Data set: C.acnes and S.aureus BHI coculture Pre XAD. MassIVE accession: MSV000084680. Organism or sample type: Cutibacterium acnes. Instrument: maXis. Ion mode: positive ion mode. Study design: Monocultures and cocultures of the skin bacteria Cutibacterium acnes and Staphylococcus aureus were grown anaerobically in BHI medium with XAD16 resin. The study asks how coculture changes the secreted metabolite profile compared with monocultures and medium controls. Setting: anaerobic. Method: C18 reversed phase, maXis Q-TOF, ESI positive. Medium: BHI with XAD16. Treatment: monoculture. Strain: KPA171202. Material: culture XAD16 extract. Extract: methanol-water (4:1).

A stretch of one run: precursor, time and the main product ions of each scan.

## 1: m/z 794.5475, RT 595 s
Peak m/z Height
1 132.1023 19
2 439.2029 10
3 495.2654 69
4 496.2690 20
5 497.2674 3
6 551.3277 100
7 552.3308 36
8 553.3361 8
9 607.3910 98
10 608.3942 39
11 609.3972 7
12 663.4526 66
13 664.4559 29
14 665.4589 7

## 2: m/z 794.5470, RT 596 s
Peak m/z Height
1 132.1023 20
2 439.2026 8
3 495.2658 79
4 496.2691 21
5 497.2726 4
6 551.3286 100
7 552.3312 37
8 553.3336 6
9 607.3907 86
10 608.3960 39
11 609.3958 8
12 663.4528 62
13 664.4559 27
14 665.4622 8

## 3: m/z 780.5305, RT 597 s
Peak m/z Height
1 118.0873 14
2 439.2052 10
3 495.2660 65
4 496.2690 22
5 497.2740 6
6 551.3286 100
7 552.3327 32
8 553.3348 7
9 607.3889 91
10 608.3940 32
11 609.3967 10
12 663.4523 55
13 664.4593 24
14 665.4608 6

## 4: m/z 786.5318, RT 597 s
Peak m/z Height
1 105.0701 3
2 122.0976 4
3 123.0926 5
4 124.0869 100
5 125.0826 30
6 439.1988 4
7 495.2647 23
8 496.2699 10
9 551.3274 32
10 552.3327 11
11 607.3913 20
12 608.3937 11
13 663.4520 14
14 664.4557 7

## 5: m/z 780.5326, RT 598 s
Peak m/z Height
1 116.0716 5
2 118.0871 16
3 439.2014 12
4 495.2661 86
5 496.2700 24
6 551.3278 100
7 552.3293 33
8 553.3348 8
9 607.3892 95
10 608.3923 40
11 609.3911 7
12 663.4527 62
13 664.4562 33
14 665.4594 9

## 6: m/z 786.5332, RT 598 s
Peak m/z Height
1 124.0873 100
2 125.0827 23
3 439.2043 4
4 495.2661 25
5 496.2737 8
6 551.3284 30
7 552.3291 9
8 553.3326 3
9 607.3912 21
10 608.3942 9
11 663.4528 13
12 664.4575 6

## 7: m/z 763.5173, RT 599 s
Peak m/z Height
1 97.0758 5
2 98.0733 7
3 101.0720 100
4 101.1055 4
5 102.0721 9
6 102.0915 40
7 439.2056 6
8 495.2637 18
9 496.2682 4
10 551.3255 31
11 552.3222 5
12 607.3878 20
13 608.3862 6
14 663.4549 14

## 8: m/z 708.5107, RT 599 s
Peak m/z Height
1 244.1298 13
2 439.2015 24
3 495.2662 85
4 496.2689 38
5 551.3290 100
6 552.3337 27
7 553.3317 8
8 607.3878 70
9 608.3947 34
10 609.3890 6
11 663.4556 44
12 664.4539 22
13 705.5164 4
14 708.5140 6

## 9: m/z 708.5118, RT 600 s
Peak m/z Height
1 244.1295 12
2 439.2047 22
3 440.2111 8
4 495.2674 100
5 496.2713 26
6 497.2845 6
7 551.3261 84
8 552.3320 32
9 553.3389 9
10 607.3923 81
11 608.3954 27
12 609.4012 8
13 663.4559 33
14 664.4513 22

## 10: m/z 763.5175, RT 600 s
Peak m/z Height
1 98.0719 15
2 101.0716 100
3 102.0753 10
4 102.0927 36
5 102.1265 8
6 439.2050 7
7 495.2684 17
8 496.2661 5
9 551.3326 17
10 552.3282 10
11 607.3906 15
12 608.3942 6
13 663.4523 15

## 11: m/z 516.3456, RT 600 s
Peak m/z Height
1 115.0765 7
2 135.0779 5
3 149.0283 7
4 157.1255 18
5 215.1695 6
6 273.1670 5
7 291.0745 5
8 313.2078 6
9 353.2271 5
10 371.2444 8
11 403.2086 11
12 429.2945 6
13 459.2664 8
14 516.3452 100

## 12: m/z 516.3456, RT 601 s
Peak m/z Height
1 99.0789 6
2 132.1007 8
3 157.1207 13
4 184.0741 6
5 193.1230 5
6 218.0389 6
7 234.1160 9
8 299.0627 8
9 339.3519 5
10 347.1397 12
11 403.2065 11
12 429.2813 14
13 514.3491 6
14 516.3463 100

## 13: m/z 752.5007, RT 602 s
Peak m/z Height
1 133.0879 6
2 439.2085 11
3 495.2673 70
4 496.2682 31
5 497.2772 7
6 551.3270 100
7 552.3287 33
8 553.3292 7
9 607.3884 85
10 608.3931 35
11 609.4005 5
12 663.4539 41
13 664.4576 22
14 685.4384 7

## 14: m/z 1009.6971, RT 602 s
Peak m/z Height
1 157.1237 7
2 221.1582 5
3 351.2185 8
4 1009.6984 100

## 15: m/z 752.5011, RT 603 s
Peak m/z Height
1 439.2067 21
2 440.2100 6
3 495.2653 98
4 496.2657 43
5 497.2751 8
6 551.3281 100
7 552.3299 38
8 553.3339 11
9 607.3904 100
10 608.3922 32
11 609.4016 8
12 663.4517 57
13 664.4556 25
14 685.4343 15

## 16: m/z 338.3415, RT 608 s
Peak m/z Height
1 125.0961 9
2 135.1154 6
3 144.1213 6
4 150.0928 5
5 195.0885 7
6 209.1297 5
7 212.2414 6
8 224.1293 100
9 225.1333 40
10 241.1549 5
11 293.1545 6
12 294.1744 13
13 336.2548 64
14 338.3419 5

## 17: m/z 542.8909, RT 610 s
Peak m/z Height
1 115.0759 35
2 157.1217 100
3 175.1337 17
4 215.1644 17
5 353.2228 15
6 370.2578 16
7 371.2478 25
8 411.2676 19
9 429.2806 16
10 447.2939 17
11 482.3743 19
12 487.3164 17
13 527.3569 19
14 540.5401 17

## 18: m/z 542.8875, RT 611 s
Peak m/z Height
1 99.0823 11
2 157.1232 100
3 175.1330 24
4 215.1656 25
5 233.1763 12
6 258.1360 19
7 295.1911 14
8 353.2314 17
9 370.2599 18
10 371.2418 36
11 429.2787 20
12 447.2927 13
13 482.3810 26
14 487.3133 15

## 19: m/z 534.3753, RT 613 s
Peak m/z Height
1 115.0782 17
2 157.1247 100
3 281.2903 18
4 282.2816 83
5 295.1867 18
6 299.3088 30
7 313.1983 19
8 353.2256 23
9 371.2429 20
10 403.2051 22
11 411.2758 19
12 429.2788 43
13 487.3286 21
14 532.4956 21

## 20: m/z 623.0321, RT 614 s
Peak m/z Height
1 289.9438 8
2 331.9543 12
3 351.9602 9
4 393.9697 21
5 413.9780 13
6 415.9713 13
7 455.9857 19
8 457.9845 5
9 475.9936 24
10 477.9889 42
11 540.0059 100
12 541.0076 12
13 558.0161 34
14 623.0322 96

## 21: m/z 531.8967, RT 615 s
Peak m/z Height
1 157.1235 17
2 347.1442 24
3 371.2388 10
4 403.2028 100
5 404.2093 23
6 419.2026 12
7 429.2824 10
8 459.2667 43
9 460.2730 13
10 475.2652 7
11 515.3256 35
12 516.3353 12
13 529.3714 8
14 529.4141 8

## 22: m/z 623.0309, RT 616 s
Peak m/z Height
1 289.9436 6
2 331.9541 12
3 351.9594 8
4 393.9698 21
5 413.9783 15
6 415.9715 13
7 455.9873 20
8 457.9830 7
9 475.9954 25
10 477.9897 42
11 540.0060 100
12 541.0093 10
13 558.0166 36
14 623.0317 86

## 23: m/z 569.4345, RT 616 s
Peak m/z Height
1 142.0786 6
2 157.1026 47
3 158.1056 8
4 163.1125 9
5 219.1747 34
6 236.1179 5
7 251.1427 31
8 282.2785 5
9 307.2068 35
10 363.2682 100
11 364.2715 29
12 513.3698 10
13 514.3743 5
14 569.4358 64

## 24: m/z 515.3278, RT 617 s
Peak m/z Height
1 147.1214 6
2 197.0352 8
3 215.0452 5
4 253.0989 9
5 291.0806 29
6 292.0892 4
7 347.1388 63
8 348.1398 10
9 385.1876 4
10 403.2030 100
11 404.2038 24
12 459.2688 12
13 460.2632 4
14 513.4007 4

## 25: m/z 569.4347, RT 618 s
Peak m/z Height
1 157.1004 54
2 158.1046 14
3 219.1734 37
4 220.1788 7
5 237.1217 7
6 251.1439 21
7 282.2787 7
8 307.2015 46
9 308.2023 11
10 311.3126 8
11 363.2674 100
12 364.2735 36
13 513.3732 9
14 569.4330 83

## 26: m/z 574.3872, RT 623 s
Peak m/z Height
1 157.1229 23
2 158.1304 9
3 167.0843 8
4 175.1348 8
5 215.1664 9
6 216.0752 8
7 241.0650 7
8 269.1252 10
9 295.1896 12
10 401.2134 8
11 411.2715 9
12 457.3033 10
13 572.0238 13
14 574.3922 100

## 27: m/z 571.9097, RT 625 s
Peak m/z Height
1 115.0744 22
2 117.0936 17
3 157.1225 100
4 177.1187 12
5 215.1633 26
6 233.1752 12
7 295.1898 12
8 371.2420 33
9 417.2243 14
10 429.2791 25
11 487.3209 21
12 563.3724 12
13 568.5631 21
14 569.4387 11

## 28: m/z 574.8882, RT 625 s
Peak m/z Height
1 132.0993 3
2 157.1221 14
3 158.1261 3
4 211.0931 4
5 215.1619 4
6 233.1755 4
7 313.2012 4
8 353.2334 3
9 371.2389 4
10 372.2457 3
11 487.3323 3
12 529.3521 3
13 553.3661 3
14 574.8883 100

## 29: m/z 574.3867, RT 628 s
Peak m/z Height
1 115.0754 8
2 157.1230 10
3 215.1620 6
4 331.2124 2
5 353.2243 3
6 371.2424 7
7 429.2801 4
8 447.2859 3
9 487.3313 4
10 553.3627 2
11 571.4925 3
12 572.3868 4
13 572.4702 2
14 574.3864 100

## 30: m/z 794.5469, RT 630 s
Peak m/z Height
1 132.1001 20
2 133.1030 6
3 439.2030 12
4 495.2641 68
5 496.2692 16
6 497.2794 9
7 551.3271 87
8 552.3307 35
9 607.3895 100
10 608.3936 49
11 609.3769 6
12 663.4544 76
13 664.4584 24
14 665.4583 7

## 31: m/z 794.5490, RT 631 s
Peak m/z Height
1 130.0836 7
2 132.1019 16
3 439.1938 10
4 495.2643 45
5 496.2642 15
6 551.3279 66
7 552.3287 31
8 553.3378 9
9 607.3856 100
10 608.3923 34
11 609.3869 9
12 663.4545 84
13 664.4589 44
14 665.4541 13

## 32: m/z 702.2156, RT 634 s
Peak m/z Height
1 167.0538 19
2 223.0634 80
3 225.0436 38
4 285.0083 37
5 299.0617 82
6 300.0636 25
7 303.0209 21
8 355.0688 100
9 356.0678 41
10 357.0686 25
11 359.0296 69
12 360.0255 24
13 371.1000 22
14 429.0866 25

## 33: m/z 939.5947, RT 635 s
Peak m/z Height
1 415.1760 6
2 416.1769 4
3 471.2365 7
4 472.2478 4
5 527.3096 7
6 528.2873 3
7 529.3078 2
8 563.2332 3
9 582.2430 3
10 638.2976 2
11 639.3064 2
12 661.4094 2
13 676.3513 2
14 939.5956 100

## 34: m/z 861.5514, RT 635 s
Peak m/z Height
1 163.1099 24
2 415.1738 100
3 416.1777 33
4 417.1795 21
5 471.2365 99
6 472.2499 23
7 527.3005 94
8 528.2987 38
9 563.2277 23
10 564.2270 18
11 581.2306 16
12 619.2916 24
13 675.3521 13
14 731.4154 12

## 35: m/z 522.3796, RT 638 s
Peak m/z Height
1 112.1165 3
2 132.1035 10
3 149.0238 100
4 150.0298 9
5 167.0317 10
6 251.0822 4

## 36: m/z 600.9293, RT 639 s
Peak m/z Height
1 157.1230 100
2 177.1216 22
3 206.1383 22
4 215.1666 44
5 255.1588 14
6 273.2034 24
7 295.1878 14
8 371.2363 24
9 381.2824 12
10 417.2582 12
11 429.2809 29
12 456.2473 12
13 487.3142 20
14 527.3660 18

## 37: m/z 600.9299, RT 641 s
Peak m/z Height
1 115.0761 20
2 157.1229 100
3 158.1283 22
4 175.1340 18
5 177.1183 11
6 206.1400 10
7 215.1635 54
8 233.1756 15
9 273.2053 11
10 295.1911 10
11 353.2258 19
12 371.2393 25
13 429.2828 22
14 527.3558 10

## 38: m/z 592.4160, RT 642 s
Peak m/z Height
1 99.0803 23
2 157.1229 94
3 213.0740 36
4 215.1628 36
5 233.1732 24
6 273.2093 21
7 310.3092 100
8 327.3391 29
9 371.2387 19
10 429.2816 22
11 479.2579 24
12 481.2765 22
13 487.3242 25
14 533.3799 18

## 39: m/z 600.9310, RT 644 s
Peak m/z Height
1 115.0760 10
2 157.1221 100
3 158.1264 14
4 177.1192 9
5 206.1402 17
6 215.1638 31
7 233.1771 14
8 273.2097 13
9 295.1875 8
10 353.2325 11
11 371.2385 12
12 389.2510 8
13 429.2833 19
14 430.2831 8

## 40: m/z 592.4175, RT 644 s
Peak m/z Height
1 115.0730 22
2 157.1222 100
3 175.1365 21
4 195.0622 12
5 211.0594 13
6 213.0749 53
7 295.1865 15
8 309.3306 31
9 310.3086 34
10 327.3380 18
11 429.2854 17
12 487.3039 15
13 533.3997 19
14 589.5588 14

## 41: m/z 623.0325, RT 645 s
Peak m/z Height
1 289.9419 7
2 331.9524 13
3 351.9564 9
4 393.9702 22
5 413.9778 17
6 415.9720 15
7 455.9867 18
8 457.9827 7
9 475.9931 24
10 477.9899 44
11 540.0056 100
12 541.0098 14
13 558.0174 32
14 623.0330 92

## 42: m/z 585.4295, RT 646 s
Peak m/z Height
1 163.1171 5
2 164.1182 5
3 167.0688 5
4 199.1083 5
5 219.1743 33
6 249.1270 18
7 294.1935 5
8 305.1880 35
9 306.1943 8
10 413.9695 4
11 455.2871 9
12 511.3563 5
13 558.0110 11
14 585.4291 100

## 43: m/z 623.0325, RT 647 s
Peak m/z Height
1 289.9437 6
2 331.9551 11
3 351.9596 8
4 393.9716 21
5 413.9771 14
6 415.9723 16
7 455.9856 20
8 475.9927 23
9 477.9883 35
10 478.9877 7
11 540.0070 100
12 541.0120 11
13 558.0187 25
14 623.0329 72

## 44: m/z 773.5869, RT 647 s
Peak m/z Height
1 137.0583 4
2 152.0524 3
3 163.1107 6
4 219.1746 66
5 220.1803 7
6 299.0567 4
7 305.1880 4
8 347.0979 4
9 355.0675 6
10 359.0356 4
11 509.3450 5
12 511.3618 4
13 659.4314 3
14 773.5872 100

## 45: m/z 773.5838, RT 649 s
Peak m/z Height
1 219.1750 77
2 220.1746 10
3 221.1776 3
4 291.1739 3
5 305.1903 3
6 359.0328 2
7 453.2849 3
8 455.2944 8
9 510.3382 3
10 715.5095 3
11 773.5871 100

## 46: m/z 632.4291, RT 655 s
Peak m/z Height
1 115.0715 7
2 118.0816 8
3 157.1247 23
4 177.1180 12
5 215.1665 11
6 229.1485 8
7 233.1726 9
8 273.2087 7
9 353.2277 9
10 411.2726 9
11 545.3677 8
12 585.3942 8
13 629.5423 7
14 632.4303 100

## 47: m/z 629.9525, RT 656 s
Peak m/z Height
1 117.0889 14
2 157.1231 100
3 158.1264 31
4 175.1348 15
5 177.1158 24
6 215.1599 31
7 233.1712 20
8 255.1563 14
9 264.1794 15
10 273.2041 15
11 353.2289 15
12 371.2403 18
13 411.2626 14
14 429.2828 33

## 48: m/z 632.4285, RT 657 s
Peak m/z Height
1 99.0813 3
2 115.0756 3
3 117.0920 3
4 157.1212 23
5 158.1276 3
6 177.1167 7
7 215.1646 10
8 235.1625 3
9 353.2275 4
10 371.2458 4
11 372.2513 3
12 429.2832 6
13 585.4073 3
14 632.4308 100

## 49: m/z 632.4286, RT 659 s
Peak m/z Height
1 157.1220 9
2 177.1196 1
3 206.1396 1
4 215.1627 4
5 216.1671 1
6 235.1583 1
7 255.1572 1
8 273.2056 1
9 295.1869 1
10 371.2375 2
11 429.2819 3
12 469.3134 1
13 487.3222 1
14 632.4305 100

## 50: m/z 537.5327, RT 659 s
Peak m/z Height
1 281.2965 17
2 282.2803 100
3 283.2827 20
4 299.3084 23

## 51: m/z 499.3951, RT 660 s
Peak m/z Height
1 120.0659 6
2 127.1116 5
3 165.1621 6
4 197.1328 5
5 211.0310 5
6 213.0795 5
7 308.1511 5
8 326.1161 5
9 327.1201 7
10 454.2274 5
11 497.2290 5
12 497.3443 6
13 497.3897 11
14 499.3963 100

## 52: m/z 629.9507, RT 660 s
Peak m/z Height
1 115.0747 24
2 157.1232 100
3 158.1287 8
4 175.1310 8
5 177.1176 9
6 206.1400 8
7 215.1638 26
8 233.1754 15
9 353.2303 9
10 371.2403 13
11 411.2699 8
12 429.2852 14
13 430.2887 7
14 487.3234 10

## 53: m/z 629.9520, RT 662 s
Peak m/z Height
1 157.1234 100
2 158.1253 13
3 175.1337 7
4 177.1176 14
5 206.1405 11
6 215.1642 41
7 233.1743 11
8 353.2329 13
9 371.2394 15
10 429.2857 22
11 430.2841 8
12 469.3236 7
13 487.3261 13
14 621.4285 7

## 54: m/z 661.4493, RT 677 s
Peak m/z Height
1 99.0821 3
2 157.1225 13
3 158.1236 2
4 215.1657 9
5 233.1740 2
6 273.2094 4
7 331.2510 2
8 353.2305 2
9 371.2472 3
10 429.2805 3
11 430.2834 2
12 545.3589 2
13 659.5071 4
14 661.4529 100

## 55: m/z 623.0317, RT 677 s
Peak m/z Height
1 287.9444 9
2 289.9451 10
3 331.9540 18
4 373.9600 9
5 393.9742 30
6 413.9791 20
7 415.9713 15
8 455.9894 21
9 475.9961 30
10 477.9908 22
11 540.0083 100
12 541.0071 13
13 558.0165 31
14 623.0349 100

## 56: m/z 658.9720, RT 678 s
Peak m/z Height
1 99.0831 13
2 115.0760 16
3 157.1231 100
4 159.1318 9
5 177.1140 11
6 206.1395 19
7 215.1635 39
8 233.1762 9
9 273.2101 15
10 371.2432 18
11 372.2448 10
12 469.3117 9
13 487.3162 10
14 527.3531 14

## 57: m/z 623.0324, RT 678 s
Peak m/z Height
1 287.9469 9
2 289.9402 9
3 331.9542 10
4 351.9607 8
5 393.9705 17
6 413.9821 13
7 415.9731 15
8 455.9847 21
9 475.9922 16
10 477.9922 37
11 540.0055 100
12 541.0099 12
13 558.0191 26
14 623.0331 98

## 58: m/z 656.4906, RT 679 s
Peak m/z Height
1 99.0813 10
2 157.1232 100
3 158.1248 14
4 175.1341 8
5 215.1637 34
6 233.1720 9
7 273.2067 11
8 295.1922 11
9 331.2517 9
10 371.2339 7
11 487.3395 9
12 566.2614 9
13 610.2873 15
14 654.2850 7

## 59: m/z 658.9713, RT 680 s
Peak m/z Height
1 115.0772 16
2 157.1226 100
3 158.1246 12
4 175.1328 13
5 177.1208 8
6 206.1378 16
7 215.1640 31
8 233.1769 14
9 273.2113 14
10 295.1844 7
11 371.2404 11
12 429.2881 8
13 487.3280 12
14 527.3560 11

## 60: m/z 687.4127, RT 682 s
Peak m/z Height
1 112.1249 5
2 141.1688 7
3 154.0862 4
4 207.1721 5
5 225.0434 7
6 257.2508 5
7 293.1654 5
8 299.0593 5
9 315.1659 4
10 329.2377 5
11 359.0226 5
12 460.1885 5
13 685.4310 15
14 687.4153 100

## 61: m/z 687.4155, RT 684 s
Peak m/z Height
1 187.1118 4
2 225.0419 4
3 277.1034 7
4 355.0646 4
5 517.3922 4
6 645.3690 15
7 646.3646 6
8 685.2803 5
9 685.4310 13
10 687.4133 100

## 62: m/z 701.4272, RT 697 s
Peak m/z Height
1 147.0812 5
2 167.1041 4
3 224.0594 4
4 303.2236 4
5 698.4606 6
6 699.2968 10
7 699.4177 100
8 701.4339 90

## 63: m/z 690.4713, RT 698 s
Peak m/z Height
1 115.0768 4
2 157.1218 20
3 177.1185 4
4 206.1415 6
5 215.1658 11
6 233.1741 6
7 353.2264 4
8 371.2432 3
9 412.2744 5
10 487.3241 4
11 621.3710 4
12 661.4488 4
13 688.4797 4
14 690.4711 100

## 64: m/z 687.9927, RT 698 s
Peak m/z Height
1 115.0770 20
2 157.1223 100
3 158.1266 13
4 177.1155 10
5 206.1371 10
6 215.1643 25
7 235.1569 15
8 273.2046 15
9 295.1867 9
10 353.2317 12
11 371.2421 19
12 487.3320 11
13 685.4408 13
14 686.4351 17

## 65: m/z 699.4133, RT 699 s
Peak m/z Height
1 111.0388 7
2 118.9614 8
3 165.1262 7
4 233.1015 7
5 277.1830 7
6 319.1643 7
7 363.1834 8
8 436.1324 7
9 494.2575 7
10 567.3192 7
11 623.3863 8
12 696.2817 8
13 697.5880 8
14 699.4153 100

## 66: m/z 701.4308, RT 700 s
Peak m/z Height
1 138.1007 3
2 201.0182 3
3 227.1298 3
4 343.2243 3
5 497.3611 3
6 529.3777 3
7 699.3118 3
8 699.4077 37
9 699.5294 4
10 701.4230 100

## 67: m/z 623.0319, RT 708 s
Peak m/z Height
1 288.9334 9
2 291.9364 9
3 311.9597 9
4 331.9529 10
5 393.9803 21
6 413.9783 18
7 415.9777 21
8 455.9883 31
9 475.9939 22
10 477.9899 52
11 540.0105 75
12 541.0182 11
13 558.0164 41
14 623.0344 100

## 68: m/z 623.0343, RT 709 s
Peak m/z Height
1 267.9346 9
2 331.9542 14
3 352.9456 10
4 353.9514 12
5 393.9623 14
6 413.9736 31
7 415.9833 22
8 455.9774 23
9 475.9949 33
10 477.9865 19
11 539.9993 100
12 558.0063 33
13 621.4221 10
14 623.0294 77

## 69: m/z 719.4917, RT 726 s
Peak m/z Height
1 117.0932 7
2 157.1213 33
3 158.1235 7
4 175.1291 5
5 215.1657 19
6 273.2082 8
7 295.1855 7
8 311.2401 5
9 353.2295 6
10 371.2470 10
11 406.2180 5
12 601.3356 5
13 717.5341 5
14 719.4971 100

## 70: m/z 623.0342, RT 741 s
Peak m/z Height
1 289.9383 19
2 353.9623 18
3 373.9630 19
4 393.9788 35
5 411.9833 17
6 415.9679 24
7 455.9932 20
8 475.9939 42
9 477.9880 43
10 495.2603 18
11 540.0063 70
12 558.0179 50
13 621.4158 32
14 623.0300 100

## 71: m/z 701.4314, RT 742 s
Peak m/z Height
1 225.9994 4
2 235.1349 5
3 313.0415 4
4 341.2659 4
5 377.1735 4
6 615.4977 4
7 701.4307 100

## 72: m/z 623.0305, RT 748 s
Peak m/z Height
1 197.1311 15
2 263.0581 16
3 348.1522 18
4 393.9733 24
5 413.9718 21
6 415.9750 15
7 455.9849 43
8 475.9850 26
9 477.9862 56
10 539.9982 76
11 541.0015 15
12 558.0045 21
13 621.4122 15
14 623.0348 100

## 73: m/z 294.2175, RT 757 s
Peak m/z Height
1 125.0728 30
2 134.1016 16
3 137.0659 23
4 165.1118 8
5 180.1057 12
6 221.1673 26
7 222.1681 13
8 237.1207 13
9 247.1464 15
10 248.1476 15
11 249.1607 100
12 250.1673 16
13 292.1973 14
14 294.2199 55

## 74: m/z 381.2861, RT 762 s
Peak m/z Height
1 112.0724 8
2 126.0936 9
3 180.1003 9
4 188.1086 9
5 225.1637 12
6 234.1136 34
7 236.1291 12
8 279.1709 14
9 291.1719 66
10 292.1704 17
11 336.1417 11
12 336.2260 76
13 337.2308 18
14 381.2841 100

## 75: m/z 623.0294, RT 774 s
Peak m/z Height
1 162.0481 13
2 167.0311 11
3 219.0642 12
4 232.9325 12
5 328.9413 12
6 351.9577 13
7 371.9635 11
8 413.9928 11
9 455.9860 27
10 477.9868 26
11 540.0117 68
12 558.0281 28
13 621.1791 11
14 623.0296 100

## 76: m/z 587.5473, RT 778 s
Peak m/z Height
1 267.1437 3
2 421.1871 3
3 429.2111 3
4 515.1661 3
5 587.5497 100

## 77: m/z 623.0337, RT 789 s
Peak m/z Height
1 289.9427 8
2 331.9534 10
3 351.9593 8
4 393.9706 20
5 413.9761 15
6 415.9727 14
7 455.9861 18
8 457.9843 6
9 475.9929 17
10 477.9893 38
11 540.0046 91
12 541.0060 13
13 558.0164 34
14 623.0309 100

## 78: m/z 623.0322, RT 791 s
Peak m/z Height
1 289.9416 7
2 331.9558 12
3 351.9618 8
4 393.9710 26
5 413.9756 16
6 415.9706 14
7 455.9874 20
8 457.9823 8
9 475.9956 24
10 477.9903 38
11 540.0066 100
12 541.0110 14
13 558.0184 29
14 623.0325 91

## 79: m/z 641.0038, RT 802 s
Peak m/z Height
1 146.0262 31
2 217.0809 31
3 225.1242 26
4 230.1171 43
5 354.9028 32
6 364.9551 27
7 371.2502 29
8 464.8749 35
9 496.8944 30
10 497.3922 29
11 503.9839 30
12 510.8885 28
13 602.0176 100
14 622.0171 98

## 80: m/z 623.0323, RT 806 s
Peak m/z Height
1 289.9431 7
2 331.9544 11
3 351.9602 8
4 393.9713 23
5 413.9759 16
6 415.9728 15
7 455.9880 18
8 457.9832 6
9 475.9928 22
10 477.9883 40
11 540.0065 100
12 541.0076 12
13 558.0158 33
14 623.0318 95

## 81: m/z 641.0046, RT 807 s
Peak m/z Height
1 154.9930 18
2 185.0924 19
3 230.1167 33
4 245.1107 23
5 401.9323 19
6 467.2054 19
7 602.0179 100
8 622.0284 60
9 623.0356 29
10 641.0142 22

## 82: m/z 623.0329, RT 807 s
Peak m/z Height
1 289.9428 7
2 331.9525 10
3 351.9597 8
4 393.9691 21
5 413.9750 16
6 415.9719 13
7 455.9858 21
8 457.9851 7
9 475.9935 23
10 477.9888 39
11 540.0063 97
12 541.0085 14
13 558.0154 35
14 623.0320 100

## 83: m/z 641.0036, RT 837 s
Peak m/z Height
1 155.0811 16
2 227.1019 15
3 335.1721 16
4 410.8488 15
5 504.1836 16
6 510.0630 16
7 602.0245 100
8 603.0346 23
9 622.0225 17

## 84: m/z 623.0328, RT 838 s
Peak m/z Height
1 289.9439 7
2 331.9546 13
3 351.9614 10
4 393.9712 24
5 413.9785 15
6 415.9738 13
7 455.9884 20
8 457.9856 7
9 475.9958 26
10 477.9926 39
11 540.0084 100
12 541.0107 12
13 558.0197 35
14 623.0339 92

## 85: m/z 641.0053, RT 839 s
Peak m/z Height
1 152.0575 30
2 175.9736 16
3 205.1154 15
4 328.1419 14
5 367.1227 15
6 491.0887 13
7 602.0223 100
8 603.0353 23
9 618.7162 16
10 622.0380 13

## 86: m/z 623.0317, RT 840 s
Peak m/z Height
1 289.9422 7
2 331.9540 12
3 351.9594 8
4 393.9700 23
5 413.9767 16
6 415.9720 14
7 455.9864 20
8 457.9828 6
9 475.9941 21
10 477.9890 39
11 540.0061 100
12 541.0083 13
13 558.0161 34
14 623.0325 96
